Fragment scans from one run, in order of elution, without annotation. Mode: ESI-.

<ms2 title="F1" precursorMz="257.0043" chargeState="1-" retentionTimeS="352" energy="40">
<mz_values>140.995 152.996 170.987 188.999 192.991 209.006 216.989 228.988 236.997 257.008</mz_values>
<intensity_values>22 16 20 24 25 18 100 19 52 82</intensity_values>
</ms2>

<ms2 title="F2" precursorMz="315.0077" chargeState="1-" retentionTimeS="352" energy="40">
<mz_values>178.992 191.014 206.989 226.993 234.985 254.992 266.985 274.998 295.006 315.010</mz_values>
<intensity_values>26 20 26 24 22 31 31 32 22 100</intensity_values>
</ms2>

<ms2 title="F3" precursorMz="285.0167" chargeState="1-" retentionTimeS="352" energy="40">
<mz_values>136.985 140.995 161.003 178.992 194.988 197.005 216.989 224.997 244.987 264.995</mz_values>
<intensity_values>16 16 16 64 18 16 100 22 75 85</intensity_values>
</ms2>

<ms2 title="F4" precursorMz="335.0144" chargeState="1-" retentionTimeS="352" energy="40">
<mz_values>116.995 182.989 190.994 211.001 214.192 231.008 266.991 274.994 294.986 314.995</mz_values>
<intensity_values>62 54 93 75 100 74 61 60 61 78</intensity_values>
</ms2>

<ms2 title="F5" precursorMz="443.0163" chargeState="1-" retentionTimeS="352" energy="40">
<mz_values>112.986 134.036 193.050 195.103 214.168 214.206 239.129 250.996 299.000 307.117</mz_values>
<intensity_values>35 100 75 27 68 35 64 29 31 51</intensity_values>
</ms2>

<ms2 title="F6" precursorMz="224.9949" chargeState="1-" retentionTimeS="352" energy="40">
<mz_values>130.992 154.992 156.990 164.996 176.996 185.002 204.989 207.102 208.976 224.999</mz_values>
<intensity_values>7 9 10 7 13 9 100 9 27 56</intensity_values>
</ms2>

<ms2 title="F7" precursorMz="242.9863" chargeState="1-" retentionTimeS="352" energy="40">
<mz_values>59.013 116.995 139.112 146.960 174.955 183.102 194.987 202.993 223.002 242.985</mz_values>
<intensity_values>13 9 10 23 32 16 14 16 15 100</intensity_values>
</ms2>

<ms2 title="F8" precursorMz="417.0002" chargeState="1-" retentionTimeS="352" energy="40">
<mz_values>178.994 214.970 214.995 216.992 228.992 248.996 269.007 300.995 356.998 397.005</mz_values>
<intensity_values>37 100 35 26 39 53 30 43 29 27</intensity_values>
</ms2>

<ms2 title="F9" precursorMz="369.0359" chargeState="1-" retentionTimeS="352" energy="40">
<mz_values>178.992 185.001 194.988 205.008 216.989 225.016 244.983 264.990 284.997 305.004</mz_values>
<intensity_values>59 30 22 44 83 33 100 88 44 21</intensity_values>
</ms2>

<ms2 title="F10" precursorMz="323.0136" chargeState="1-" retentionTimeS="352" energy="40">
<mz_values>178.992 198.998 214.826 214.995 216.989 219.005 239.014 242.991 262.994 323.014</mz_values>
<intensity_values>99 100 32 28 36 76 30 24 35 52</intensity_values>
</ms2>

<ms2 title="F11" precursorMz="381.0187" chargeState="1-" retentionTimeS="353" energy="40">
<mz_values>173.001 188.999 214.925 216.993 228.988 237.001 256.987 276.994 340.994 361.005</mz_values>
<intensity_values>36 35 100 48 42 37 42 33 34 34</intensity_values>
</ms2>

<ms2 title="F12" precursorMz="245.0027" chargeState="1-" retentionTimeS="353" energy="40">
<mz_values>128.995 156.990 176.996 178.992 180.989 185.004 204.989 205.009 216.989 224.995</mz_values>
<intensity_values>15 13 20 32 17 11 100 18 32 60</intensity_values>
</ms2>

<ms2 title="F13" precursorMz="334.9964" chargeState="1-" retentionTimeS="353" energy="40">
<mz_values>116.995 182.987 190.994 211.001 215.181 231.008 266.991 274.994 294.987 314.995</mz_values>
<intensity_values>53 62 100 81 59 78 55 51 62 61</intensity_values>
</ms2>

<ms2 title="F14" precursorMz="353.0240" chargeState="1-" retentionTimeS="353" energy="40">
<mz_values>128.995 188.996 209.003 216.989 228.991 229.012 248.996 264.993 312.990 353.026</mz_values>
<intensity_values>44 49 44 37 75 35 59 36 47 100</intensity_values>
</ms2>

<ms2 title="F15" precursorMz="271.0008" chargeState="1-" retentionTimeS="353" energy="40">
<mz_values>186.999 190.992 202.992 204.989 211.000 230.990 231.009 243.055 250.997 271.005</mz_values>
<intensity_values>54 52 68 93 59 52 48 44 77 100</intensity_values>
</ms2>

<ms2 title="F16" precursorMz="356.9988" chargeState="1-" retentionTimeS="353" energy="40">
<mz_values>92.995 134.037 204.991 232.986 240.989 268.988 276.996 289.106 316.992 337.000</mz_values>
<intensity_values>46 46 68 58 83 66 52 100 79 85</intensity_values>
</ms2>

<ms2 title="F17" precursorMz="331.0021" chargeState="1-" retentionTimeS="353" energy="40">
<mz_values>178.994 202.993 206.989 216.989 226.996 246.999 250.993 290.992 310.998 331.003</mz_values>
<intensity_values>69 33 42 34 49 40 37 43 53 100</intensity_values>
</ms2>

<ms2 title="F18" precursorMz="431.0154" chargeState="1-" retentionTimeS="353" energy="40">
<mz_values>59.013 190.994 202.995 214.273 218.990 223.002 238.997 243.008 266.992 431.016</mz_values>
<intensity_values>27 29 38 49 35 38 39 29 37 100</intensity_values>
</ms2>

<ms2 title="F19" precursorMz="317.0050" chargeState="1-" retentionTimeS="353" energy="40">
<mz_values>112.985 116.994 164.996 180.973 216.759 228.989 256.988 276.996 296.997 317.001</mz_values>
<intensity_values>100 5 5 11 5 10 13 9 10 15</intensity_values>
</ms2>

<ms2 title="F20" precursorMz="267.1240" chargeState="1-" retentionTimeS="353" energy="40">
<mz_values>59.013 140.995 178.992 199.001 206.987 216.989 223.134 226.993 238.994 247.001</mz_values>
<intensity_values>70 41 100 41 88 40 68 97 35 85</intensity_values>
</ms2>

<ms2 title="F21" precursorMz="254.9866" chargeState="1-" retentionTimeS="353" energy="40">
<mz_values>92.994 128.994 166.994 178.994 194.989 206.989 214.996 215.014 235.002 254.990</mz_values>
<intensity_values>13 8 16 10 23 11 40 9 22 100</intensity_values>
</ms2>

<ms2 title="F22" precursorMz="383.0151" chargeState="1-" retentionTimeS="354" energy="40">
<mz_values>190.992 210.999 215.998 218.987 231.007 238.993 259.001 279.008 299.016 362.996</mz_values>
<intensity_values>80 47 51 67 29 100 86 53 34 30</intensity_values>
</ms2>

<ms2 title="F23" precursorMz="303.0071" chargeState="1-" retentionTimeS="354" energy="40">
<mz_values>178.994 198.999 214.995 216.989 219.007 242.991 254.990 262.992 282.986 284.973</mz_values>
<intensity_values>73 71 73 100 44 56 40 75 98 55</intensity_values>
</ms2>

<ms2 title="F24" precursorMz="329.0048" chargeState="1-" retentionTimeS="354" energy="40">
<mz_values>185.004 200.998 215.266 224.996 228.990 240.989 248.996 268.988 288.995 308.995</mz_values>
<intensity_values>24 30 41 27 30 100 37 79 59 59</intensity_values>
</ms2>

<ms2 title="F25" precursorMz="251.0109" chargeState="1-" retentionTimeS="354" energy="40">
<mz_values>116.995 140.995 182.989 190.992 202.993 210.983 211.001 215.998 230.990 231.009</mz_values>
<intensity_values>44 29 47 100 50 30 93 21 46 77</intensity_values>
</ms2>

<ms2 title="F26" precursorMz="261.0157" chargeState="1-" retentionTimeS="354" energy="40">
<mz_values>104.995 154.992 173.004 192.992 200.997 220.987 221.006 232.987 240.993 241.011</mz_values>
<intensity_values>23 81 25 25 35 60 43 20 100 27</intensity_values>
</ms2>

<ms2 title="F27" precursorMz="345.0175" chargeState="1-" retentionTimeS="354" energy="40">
<mz_values>190.992 200.997 209.079 221.003 256.981 264.988 276.989 277.067 304.988 324.987</mz_values>
<intensity_values>34 31 100 29 47 39 30 41 47 43</intensity_values>
</ms2>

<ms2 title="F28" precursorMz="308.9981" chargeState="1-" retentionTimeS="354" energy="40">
<mz_values>200.997 204.989 214.896 224.995 228.989 240.988 249.002 268.988 288.995 309.002</mz_values>
<intensity_values>10 100 14 52 8 24 12 28 21 33</intensity_values>
</ms2>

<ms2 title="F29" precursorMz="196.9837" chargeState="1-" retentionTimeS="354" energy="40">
<mz_values>68.994 80.994 128.995 130.991 149.001 153.091 156.990 176.996 182.021 196.986</mz_values>
<intensity_values>20 5 18 29 10 3 14 29 4 100</intensity_values>
</ms2>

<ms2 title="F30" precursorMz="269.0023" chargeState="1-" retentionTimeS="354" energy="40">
<mz_values>116.995 154.992 180.991 182.987 188.996 200.997 209.003 225.149 228.989 248.999</mz_values>
<intensity_values>27 16 20 23 15 16 17 28 100 78</intensity_values>
</ms2>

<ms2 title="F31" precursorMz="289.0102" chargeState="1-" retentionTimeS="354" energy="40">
<mz_values>154.992 164.996 200.996 204.991 228.989 229.084 240.989 248.997 268.986 269.011</mz_values>
<intensity_values>21 22 26 33 100 26 50 82 28 40</intensity_values>
</ms2>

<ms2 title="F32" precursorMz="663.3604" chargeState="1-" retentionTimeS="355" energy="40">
<mz_values>57.033 59.013 99.044 101.024 300.986 493.663 501.315 519.324 591.314 663.363</mz_values>
<intensity_values>61 44 42 28 26 9 16 12 9 100</intensity_values>
</ms2>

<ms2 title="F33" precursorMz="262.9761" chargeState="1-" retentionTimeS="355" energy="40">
<mz_values>128.995 166.992 194.987 202.992 214.993 218.986 222.983 223.002 242.990 243.016</mz_values>
<intensity_values>26 24 58 56 27 87 31 65 100 30</intensity_values>
</ms2>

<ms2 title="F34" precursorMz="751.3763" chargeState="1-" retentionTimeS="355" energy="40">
<mz_values>59.013 63.915 189.208 300.970 301.013 334.383 525.499 543.047 651.135 710.344</mz_values>
<intensity_values>26 25 26 100 99 27 29 31 27 59</intensity_values>
</ms2>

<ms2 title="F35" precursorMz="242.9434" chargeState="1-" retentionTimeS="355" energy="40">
<mz_values>92.995 116.995 128.995 146.960 174.955 182.989 194.987 202.993 222.983 223.002</mz_values>
<intensity_values>23 21 21 70 100 21 41 52 21 45</intensity_values>
</ms2>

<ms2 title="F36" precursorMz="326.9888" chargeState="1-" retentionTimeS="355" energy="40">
<mz_values>102.948 146.938 190.928 190.995 218.987 238.997 242.986 266.992 287.000 306.988</mz_values>
<intensity_values>30 36 24 19 29 25 100 44 25 31</intensity_values>
</ms2>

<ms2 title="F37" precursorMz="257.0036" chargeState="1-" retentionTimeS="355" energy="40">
<mz_values>140.995 170.987 188.997 190.992 192.991 197.005 209.005 216.989 228.989 236.996</mz_values>
<intensity_values>19 11 24 17 12 13 16 100 21 59</intensity_values>
</ms2>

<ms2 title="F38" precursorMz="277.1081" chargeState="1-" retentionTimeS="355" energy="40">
<mz_values>133.028 192.989 209.079 212.995 216.990 228.989 236.996 256.988 262.085 277.108</mz_values>
<intensity_values>43 100 49 31 41 30 33 42 59 80</intensity_values>
</ms2>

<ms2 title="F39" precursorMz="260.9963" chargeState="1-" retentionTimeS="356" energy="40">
<mz_values>154.992 173.003 180.992 192.992 194.987 200.997 220.986 221.006 240.988 260.997</mz_values>
<intensity_values>52 18 14 22 14 30 41 33 100 91</intensity_values>
</ms2>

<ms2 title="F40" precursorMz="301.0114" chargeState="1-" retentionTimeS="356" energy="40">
<mz_values>81.952 100.951 116.995 197.003 232.983 240.989 252.988 261.003 280.989 281.010</mz_values>
<intensity_values>100 47 23 33 39 66 28 39 33 30</intensity_values>
</ms2>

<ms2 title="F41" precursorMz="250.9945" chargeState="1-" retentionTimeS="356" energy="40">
<mz_values>116.995 140.995 182.989 190.992 202.992 210.982 211.001 230.989 231.008 250.997</mz_values>
<intensity_values>46 29 52 97 54 19 95 48 87 100</intensity_values>
</ms2>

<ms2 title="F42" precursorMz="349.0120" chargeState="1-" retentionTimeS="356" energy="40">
<mz_values>178.993 197.003 205.009 216.989 225.000 240.988 268.989 288.995 308.999 329.001</mz_values>
<intensity_values>69 51 50 55 50 100 65 68 70 78</intensity_values>
</ms2>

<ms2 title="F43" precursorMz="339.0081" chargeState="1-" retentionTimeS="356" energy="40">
<mz_values>92.995 185.002 194.989 202.992 214.993 278.992 290.992 298.994 318.993 339.010</mz_values>
<intensity_values>22 23 24 23 35 36 22 35 26 100</intensity_values>
</ms2>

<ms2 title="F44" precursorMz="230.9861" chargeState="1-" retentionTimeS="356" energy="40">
<mz_values>68.995 116.995 140.995 154.992 182.989 183.008 190.992 210.983 211.001 230.989</mz_values>
<intensity_values>13 17 14 5 18 5 52 13 44 100</intensity_values>
</ms2>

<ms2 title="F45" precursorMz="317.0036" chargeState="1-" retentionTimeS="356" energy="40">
<mz_values>112.985 116.995 173.003 180.973 190.992 193.010 228.989 256.988 276.995 296.998</mz_values>
<intensity_values>100 3 4 12 4 3 9 14 10 10</intensity_values>
</ms2>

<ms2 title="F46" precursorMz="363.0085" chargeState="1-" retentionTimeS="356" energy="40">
<mz_values>158.978 190.994 218.989 226.996 238.993 259.004 302.994 322.995 342.993 363.004</mz_values>
<intensity_values>27 33 28 21 45 26 27 27 29 100</intensity_values>
</ms2>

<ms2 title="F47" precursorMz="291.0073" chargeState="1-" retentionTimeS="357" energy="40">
<mz_values>166.992 186.998 202.992 204.989 207.005 223.001 230.986 250.994 270.983 271.008</mz_values>
<intensity_values>64 100 58 59 71 31 45 70 33 40</intensity_values>
</ms2>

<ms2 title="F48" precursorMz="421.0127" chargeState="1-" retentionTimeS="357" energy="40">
<mz_values>73.029 128.996 178.994 201.152 224.998 228.992 248.997 301.001 375.276 421.009</mz_values>
<intensity_values>10 7 9 17 7 15 7 10 100 33</intensity_values>
</ms2>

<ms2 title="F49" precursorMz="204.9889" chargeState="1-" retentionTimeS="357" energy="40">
<mz_values>68.995 116.995 137.001 137.023 144.990 154.992 156.991 164.996 185.004 204.989</mz_values>
<intensity_values>8 12 4 5 4 7 4 19 12 100</intensity_values>
</ms2>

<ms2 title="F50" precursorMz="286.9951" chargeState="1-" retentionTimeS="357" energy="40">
<mz_values>116.995 154.992 178.994 206.990 214.957 216.989 218.986 226.993 247.001 266.991</mz_values>
<intensity_values>20 38 28 29 17 35 26 41 39 100</intensity_values>
</ms2>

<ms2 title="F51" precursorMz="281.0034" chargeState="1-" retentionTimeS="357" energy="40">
<mz_values>116.995 166.992 194.987 204.989 212.996 221.005 232.982 240.989 260.999 281.007</mz_values>
<intensity_values>15 15 13 13 14 17 21 100 51 74</intensity_values>
</ms2>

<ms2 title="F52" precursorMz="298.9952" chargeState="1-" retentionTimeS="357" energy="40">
<mz_values>79.956 82.960 98.955 215.081 238.997 278.992</mz_values>
<intensity_values>100 6 47 13 3 4</intensity_values>
</ms2>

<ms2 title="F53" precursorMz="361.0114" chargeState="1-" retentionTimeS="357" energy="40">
<mz_values>140.996 188.997 212.999 216.989 252.993 273.000 280.988 300.997 321.000 341.000</mz_values>
<intensity_values>34 44 32 58 89 34 44 100 74 77</intensity_values>
</ms2>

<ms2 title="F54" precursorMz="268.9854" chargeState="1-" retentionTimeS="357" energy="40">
<mz_values>116.995 154.992 178.992 182.987 200.997 209.003 228.989 240.989 248.998 268.988</mz_values>
<intensity_values>20 14 14 21 14 15 100 16 81 25</intensity_values>
</ms2>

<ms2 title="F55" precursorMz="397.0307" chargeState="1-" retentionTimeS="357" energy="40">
<mz_values>185.001 212.996 233.003 240.989 253.013 288.996 337.000 367.046 377.003 382.076</mz_values>
<intensity_values>49 47 83 46 66 37 47 100 44 40</intensity_values>
</ms2>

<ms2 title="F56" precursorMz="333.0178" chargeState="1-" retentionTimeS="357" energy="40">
<mz_values>178.994 188.996 209.003 216.989 229.010 249.020 252.995 264.994 292.991 312.998</mz_values>
<intensity_values>61 93 98 71 100 54 59 55 77 94</intensity_values>
</ms2>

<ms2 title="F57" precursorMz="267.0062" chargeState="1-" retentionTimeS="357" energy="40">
<mz_values>116.995 140.995 178.992 199.001 206.987 216.989 218.990 226.993 238.993 247.002</mz_values>
<intensity_values>28 39 93 39 83 77 29 100 23 90</intensity_values>
</ms2>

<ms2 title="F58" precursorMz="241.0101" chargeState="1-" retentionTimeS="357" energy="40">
<mz_values>132.989 152.995 154.991 173.003 180.990 192.991 200.996 220.986 221.006 241.013</mz_values>
<intensity_values>43 29 88 25 35 36 44 70 69 100</intensity_values>
</ms2>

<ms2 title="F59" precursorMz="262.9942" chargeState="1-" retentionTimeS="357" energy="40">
<mz_values>128.995 166.992 194.987 202.992 218.986 222.983 223.002 242.990 243.011 262.997</mz_values>
<intensity_values>25 24 51 57 25 24 66 100 33 81</intensity_values>
</ms2>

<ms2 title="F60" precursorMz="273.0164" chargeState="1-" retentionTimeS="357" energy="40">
<mz_values>116.995 166.992 169.007 185.004 204.992 205.011 212.997 232.987 233.007 252.994</mz_values>
<intensity_values>35 43 33 29 60 25 36 100 41 97</intensity_values>
</ms2>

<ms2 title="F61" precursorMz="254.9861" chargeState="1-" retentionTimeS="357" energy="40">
<mz_values>92.995 166.994 178.992 187.001 194.989 206.989 214.993 215.013 235.002 254.990</mz_values>
<intensity_values>13 12 8 6 17 9 36 6 19 100</intensity_values>
</ms2>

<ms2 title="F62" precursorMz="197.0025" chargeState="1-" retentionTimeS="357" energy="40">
<mz_values>68.995 128.995 130.992 149.001 156.990 166.997 176.996 177.017 182.021 197.005</mz_values>
<intensity_values>17 35 25 19 28 4 53 6 8 100</intensity_values>
</ms2>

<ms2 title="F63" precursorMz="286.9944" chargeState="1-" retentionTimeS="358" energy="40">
<mz_values>140.995 154.992 178.992 190.992 206.989 216.989 218.987 226.993 247.001 266.991</mz_values>
<intensity_values>17 37 35 17 26 40 24 43 37 100</intensity_values>
</ms2>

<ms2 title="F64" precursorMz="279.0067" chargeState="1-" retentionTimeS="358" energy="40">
<mz_values>68.995 112.984 145.009 190.992 209.004 211.000 215.923 218.987 238.994 259.002</mz_values>
<intensity_values>42 49 22 56 22 31 20 67 100 72</intensity_values>
</ms2>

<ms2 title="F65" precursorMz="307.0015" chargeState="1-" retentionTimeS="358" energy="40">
<mz_values>92.995 102.956 132.990 152.996 173.002 216.989 218.987 266.991 286.999 307.006</mz_values>
<intensity_values>24 31 26 34 48 44 31 100 46 74</intensity_values>
</ms2>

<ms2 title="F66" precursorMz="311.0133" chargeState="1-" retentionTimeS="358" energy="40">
<mz_values>146.960 174.955 178.992 202.992 223.001 230.987 250.994 271.005 290.992 291.018</mz_values>
<intensity_values>51 100 12 26 18 14 28 23 21 13</intensity_values>
</ms2>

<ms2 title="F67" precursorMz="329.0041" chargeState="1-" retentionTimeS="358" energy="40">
<mz_values>200.999 202.993 217.051 240.988 249.002 268.989 288.996 300.988 308.996 329.000</mz_values>
<intensity_values>22 27 39 81 27 75 80 22 54 100</intensity_values>
</ms2>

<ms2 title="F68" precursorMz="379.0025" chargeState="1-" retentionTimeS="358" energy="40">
<mz_values>129.091 146.960 174.955 214.852 242.943 290.992 299.000 318.988 338.995 359.002</mz_values>
<intensity_values>14 49 100 11 22 19 13 14 18 15</intensity_values>
</ms2>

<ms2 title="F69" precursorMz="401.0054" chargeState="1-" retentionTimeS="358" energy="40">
<mz_values>190.992 228.989 237.016 248.995 256.988 276.995 296.997 300.991 317.005 401.006</mz_values>
<intensity_values>38 84 29 38 100 76 74 47 35 87</intensity_values>
</ms2>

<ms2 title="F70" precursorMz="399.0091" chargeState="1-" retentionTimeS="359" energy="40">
<mz_values>190.995 206.989 211.000 214.995 226.993 247.002 358.992 369.061 379.000 399.006</mz_values>
<intensity_values>28 27 29 37 34 28 30 40 29 100</intensity_values>
</ms2>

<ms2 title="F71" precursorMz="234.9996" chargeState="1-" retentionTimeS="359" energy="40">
<mz_values>116.995 128.995 166.992 187.001 194.989 195.008 206.988 214.993 215.013 235.002</mz_values>
<intensity_values>22 25 50 13 60 14 17 100 17 69</intensity_values>
</ms2>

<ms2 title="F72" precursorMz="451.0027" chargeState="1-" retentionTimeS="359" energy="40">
<mz_values>214.159 240.989 247.001 267.011 278.990 287.016 300.989 306.986 326.993 346.998</mz_values>
<intensity_values>100 32 22 20 21 20 27 34 22 21</intensity_values>
</ms2>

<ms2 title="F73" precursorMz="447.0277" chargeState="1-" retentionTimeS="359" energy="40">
<mz_values>146.961 174.955 214.137 214.995 235.002 242.944 242.990 262.993 283.000 303.008</mz_values>
<intensity_values>48 100 29 18 21 49 18 26 31 30</intensity_values>
</ms2>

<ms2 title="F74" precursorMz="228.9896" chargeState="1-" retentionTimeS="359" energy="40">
<mz_values>92.995 140.995 142.992 161.001 178.992 180.992 188.996 208.986 209.005 228.992</mz_values>
<intensity_values>33 15 20 21 13 13 31 27 31 100</intensity_values>
</ms2>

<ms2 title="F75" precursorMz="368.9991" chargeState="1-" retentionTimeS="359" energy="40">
<mz_values>178.992 185.001 205.008 216.989 244.984 264.990 284.996 328.993 348.998 369.002</mz_values>
<intensity_values>57 37 57 86 92 100 42 31 34 78</intensity_values>
</ms2>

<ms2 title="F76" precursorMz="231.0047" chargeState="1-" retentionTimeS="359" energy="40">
<mz_values>68.995 116.995 140.995 154.992 182.989 190.992 201.149 210.983 211.001 231.009</mz_values>
<intensity_values>19 30 30 11 31 100 12 21 91 100</intensity_values>
</ms2>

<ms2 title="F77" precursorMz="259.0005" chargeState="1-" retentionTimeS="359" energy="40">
<mz_values>102.947 146.938 154.992 174.999 190.992 192.989 211.002 218.990 238.993 259.004</mz_values>
<intensity_values>26 30 25 25 85 60 31 74 99 100</intensity_values>
</ms2>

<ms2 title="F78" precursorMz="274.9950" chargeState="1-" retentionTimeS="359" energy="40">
<mz_values>92.995 140.995 142.992 178.992 206.989 214.995 226.993 235.004 254.990 274.999</mz_values>
<intensity_values>20 20 15 25 28 34 20 32 100 88</intensity_values>
</ms2>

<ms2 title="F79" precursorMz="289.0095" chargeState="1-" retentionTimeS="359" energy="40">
<mz_values>178.993 200.997 204.991 215.004 228.989 240.988 245.116 248.997 268.987 269.012</mz_values>
<intensity_values>16 31 26 24 100 56 21 81 38 33</intensity_values>
</ms2>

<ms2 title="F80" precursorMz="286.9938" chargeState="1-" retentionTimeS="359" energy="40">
<mz_values>154.992 178.992 190.992 206.989 216.989 218.987 226.993 247.001 266.990 286.996</mz_values>
<intensity_values>22 27 14 25 32 21 37 39 100 60</intensity_values>
</ms2>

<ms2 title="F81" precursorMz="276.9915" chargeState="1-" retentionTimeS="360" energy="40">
<mz_values>188.996 192.989 209.003 212.995 216.989 228.989 236.996 256.988 257.014 276.995</mz_values>
<intensity_values>22 99 26 26 52 52 39 63 24 100</intensity_values>
</ms2>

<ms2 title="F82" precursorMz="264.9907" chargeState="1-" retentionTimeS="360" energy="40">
<mz_values>112.985 128.995 176.996 178.992 197.003 204.993 216.989 224.996 244.982 264.994</mz_values>
<intensity_values>12 9 14 38 11 11 69 18 61 100</intensity_values>
</ms2>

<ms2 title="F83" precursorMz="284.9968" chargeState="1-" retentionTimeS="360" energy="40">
<mz_values>128.995 176.996 178.992 194.987 197.004 216.989 224.996 236.996 244.983 264.994</mz_values>
<intensity_values>12 12 56 12 14 100 20 12 94 92</intensity_values>
</ms2>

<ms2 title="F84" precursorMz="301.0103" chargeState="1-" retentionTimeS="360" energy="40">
<mz_values>116.995 166.992 197.002 204.991 232.983 240.989 252.988 261.002 280.988 281.011</mz_values>
<intensity_values>27 28 25 26 60 100 39 59 66 35</intensity_values>
</ms2>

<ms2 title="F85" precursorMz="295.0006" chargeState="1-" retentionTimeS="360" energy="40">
<mz_values>178.992 206.989 226.992 228.989 230.986 235.005 254.990 266.986 274.998 295.004</mz_values>
<intensity_values>44 47 42 31 41 36 97 38 71 100</intensity_values>
</ms2>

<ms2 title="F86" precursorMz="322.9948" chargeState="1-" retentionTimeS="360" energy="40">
<mz_values>178.992 198.999 214.993 216.989 219.005 239.013 242.986 262.993 283.010 302.992</mz_values>
<intensity_values>100 100 44 73 98 46 45 64 46 47</intensity_values>
</ms2>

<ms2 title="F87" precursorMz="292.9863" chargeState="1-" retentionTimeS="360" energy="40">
<mz_values>68.995 92.995 178.992 216.989 233.007 244.987 248.996 252.993 272.999 292.990</mz_values>
<intensity_values>21 22 25 22 24 25 26 78 57 100</intensity_values>
</ms2>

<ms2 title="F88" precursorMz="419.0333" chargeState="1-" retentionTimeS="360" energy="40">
<mz_values>214.993 228.989 234.999 255.006 266.991 275.014 294.981 295.017 314.993 373.259</mz_values>
<intensity_values>67 46 72 100 46 57 48 48 49 48</intensity_values>
</ms2>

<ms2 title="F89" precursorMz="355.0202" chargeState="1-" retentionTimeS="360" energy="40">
<mz_values>190.992 204.989 210.999 228.989 231.006 251.013 266.991 274.994 314.996 335.002</mz_values>
<intensity_values>74 32 97 26 100 59 32 28 28 30</intensity_values>
</ms2>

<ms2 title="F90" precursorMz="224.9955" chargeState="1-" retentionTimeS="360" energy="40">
<mz_values>128.995 130.992 154.992 156.990 164.996 176.996 184.986 185.004 204.989 208.976</mz_values>
<intensity_values>7 4 9 10 8 13 6 12 100 9</intensity_values>
</ms2>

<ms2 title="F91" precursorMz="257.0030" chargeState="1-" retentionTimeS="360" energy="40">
<mz_values>140.995 168.992 176.996 188.997 190.992 197.004 209.005 216.989 228.988 236.996</mz_values>
<intensity_values>19 11 10 24 14 14 11 100 24 55</intensity_values>
</ms2>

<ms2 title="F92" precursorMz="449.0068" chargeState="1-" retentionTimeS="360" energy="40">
<mz_values>92.995 190.994 240.994 256.987 260.999 264.991 301.000 408.996 429.015 449.003</mz_values>
<intensity_values>22 22 31 29 27 31 66 25 26 100</intensity_values>
</ms2>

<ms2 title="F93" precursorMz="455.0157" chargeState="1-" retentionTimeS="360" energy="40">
<mz_values>112.986 214.068 214.106 240.992 290.985 300.998 310.999 331.000 387.244 455.012</mz_values>
<intensity_values>35 45 29 25 61 26 39 21 36 100</intensity_values>
</ms2>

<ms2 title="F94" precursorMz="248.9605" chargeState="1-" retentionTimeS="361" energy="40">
<mz_values>112.985 116.995 161.001 178.992 181.050 182.987 188.997 200.996 209.003 228.989</mz_values>
<intensity_values>100 13 5 10 5 9 9 5 8 67</intensity_values>
</ms2>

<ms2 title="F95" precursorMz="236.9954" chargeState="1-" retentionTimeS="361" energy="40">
<mz_values>92.995 149.096 166.992 170.987 176.996 188.997 197.005 216.967 216.989 236.996</mz_values>
<intensity_values>4 16 6 7 10 6 12 5 100 96</intensity_values>
</ms2>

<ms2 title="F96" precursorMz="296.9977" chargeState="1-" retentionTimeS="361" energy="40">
<mz_values>68.995 112.984 190.992 216.993 228.989 236.996 248.998 256.988 276.994 296.996</mz_values>
<intensity_values>63 92 23 13 59 18 17 80 61 100</intensity_values>
</ms2>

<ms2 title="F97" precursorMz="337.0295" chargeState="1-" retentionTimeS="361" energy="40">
<mz_values>193.008 204.989 228.992 232.983 252.989 256.988 268.988 276.995 296.999 316.992</mz_values>
<intensity_values>60 65 57 100 58 56 62 85 58 92</intensity_values>
</ms2>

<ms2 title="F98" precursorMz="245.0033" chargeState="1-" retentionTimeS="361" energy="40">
<mz_values>128.995 176.996 178.992 185.004 204.992 205.010 216.989 224.995 225.015 245.007</mz_values>
<intensity_values>18 23 42 17 100 23 43 68 14 53</intensity_values>
</ms2>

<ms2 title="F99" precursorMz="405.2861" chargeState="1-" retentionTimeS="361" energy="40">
<mz_values>240.989 260.996 281.003 297.002 301.013 321.017 324.999 344.997 365.002 385.011</mz_values>
<intensity_values>100 65 57 12 26 15 16 19 17 21</intensity_values>
</ms2>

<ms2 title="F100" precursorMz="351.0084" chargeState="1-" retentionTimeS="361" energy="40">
<mz_values>178.992 198.998 206.987 216.989 226.993 247.000 267.010 290.992 310.994 330.998</mz_values>
<intensity_values>78 49 65 48 83 100 53 72 49 58</intensity_values>
</ms2>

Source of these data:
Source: Triticum aestivum
Acquired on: Thermo Q Exactive HF-X Orbitrap
Study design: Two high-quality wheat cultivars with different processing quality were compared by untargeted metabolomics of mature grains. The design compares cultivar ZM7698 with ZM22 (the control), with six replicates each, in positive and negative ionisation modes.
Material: grain
Extract: 80% methanol
Strain: Zhengmai 7698
Method: negative polarity, C18
Sample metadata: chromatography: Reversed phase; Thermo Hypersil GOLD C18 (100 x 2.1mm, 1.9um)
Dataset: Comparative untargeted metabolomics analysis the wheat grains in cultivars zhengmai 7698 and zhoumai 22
